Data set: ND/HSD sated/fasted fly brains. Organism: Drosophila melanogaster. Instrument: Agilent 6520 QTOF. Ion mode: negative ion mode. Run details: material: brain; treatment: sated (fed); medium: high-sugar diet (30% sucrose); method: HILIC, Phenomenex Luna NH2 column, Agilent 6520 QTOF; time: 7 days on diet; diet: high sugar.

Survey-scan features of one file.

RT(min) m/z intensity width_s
2.55 996.011 1.4e4 19
2.55 1001.919 1.1e4 22
2.55 999.921 1.0e4 23
2.55 982.991 1.0e4 21
2.55 1033.988 4.0e3 19
2.55 1015.983 3.1e3 19
2.56 369.243 1.3e4 7
2.58 152.042 2.8e3 11
2.60 235.180 3.5e3 12
2.61 821.576 4.1e3 6
2.61 794.550 3.4e3 7
2.63 151.039 3.0e4 10
2.63 233.154 2.8e4 4
2.63 816.571 2.5e4 5
2.63 842.583 1.8e4 5
2.63 844.594 1.6e4 4
2.63 840.573 1.2e4 5
2.63 790.554 1.1e4 5
2.63 814.558 8.5e3 6
2.63 788.542 4.4e3 6
2.63 793.556 3.6e3 5
2.63 303.202 3.1e3 6
2.65 264.159 1.3e4 12
2.65 401.301 5.7e3 5
2.65 341.279 4.0e3 5
2.68 578.343 2.1e4 6
2.68 176.071 9.5e3 9
2.68 582.349 9.4e3 6
2.68 433.236 3.2e3 7
2.68 435.250 2.8e3 6
2.70 552.328 1.8e4 6
2.70 556.323 8.7e3 6
2.73 192.066 3.5e3 10
2.75 564.343 7.4e3 5
2.83 756.589 2.6e4 7
2.85 728.560 6.8e5 7
2.85 726.545 5.3e5 7
2.85 754.575 2.2e4 8
2.85 768.552 4.6e3 7
2.86 742.539 8.0e5 7
2.86 740.524 5.8e5 7
2.86 702.543 4.0e4 7
2.86 770.568 8.3e3 7
2.86 724.524 4.8e3 7
2.86 772.581 3.7e3 7
2.88 714.508 3.7e5 7
2.88 716.523 3.1e5 7
2.88 738.509 2.8e5 9
2.88 736.492 4.8e4 7
2.88 700.527 1.3e4 7
2.88 720.504 8.7e3 6
2.88 698.512 8.4e3 7
2.88 279.233 8.1e3 7
2.88 734.476 7.8e3 6
2.88 277.217 3.9e3 8
2.88 281.256 3.4e3 7
2.90 738.507 2.5e5 9
2.90 712.492 1.5e5 6
2.90 688.492 3.8e4 7
2.90 710.476 8.1e3 6
2.91 686.475 1.8e4 7
2.91 660.462 3.4e3 8
3.00 635.410 4.2e3 8
3.00 580.339 4.2e3 8
3.05 473.305 5.8e3 7
3.06 281.264 2.9e3 21
3.08 687.544 7.2e4 12
3.10 501.336 3.3e3 9
3.11 583.367 3.6e3 10
3.15 685.528 8.0e3 14
3.16 659.512 5.3e4 12
3.16 555.335 5.1e3 11
3.20 657.497 1.4e4 12
3.21 631.482 2.1e4 11
3.23 459.290 4.9e3 9
3.28 629.466 3.4e3 12
3.33 327.265 2.2e4 14
3.36 279.038 2.7e3 26
3.43 715.525 3.0e3 23
3.45 466.330 1.5e4 12
3.45 786.563 2.9e3 13
3.46 480.308 2.9e4 13
3.46 800.545 3.6e3 11
3.50 737.591 3.5e3 17
3.51 478.293 9.1e4 13
3.53 500.274 3.4e3 14
3.53 804.400 2.8e3 11
3.55 281.250 4.1e3 15
3.58 279.233 4.0e3 12
3.58 498.260 2.9e3 12
3.60 476.277 7.9e4 12
3.63 788.974 4.4e4 12
3.63 452.277 2.4e4 13
3.63 248.972 2.8e3 49
3.65 474.262 2.2e4 12
3.65 349.241 5.6e3 11
3.65 463.272 4.0e3 9
3.65 769.554 2.7e3 11
3.66 449.257 7.2e3 11
3.66 725.532 3.1e3 16
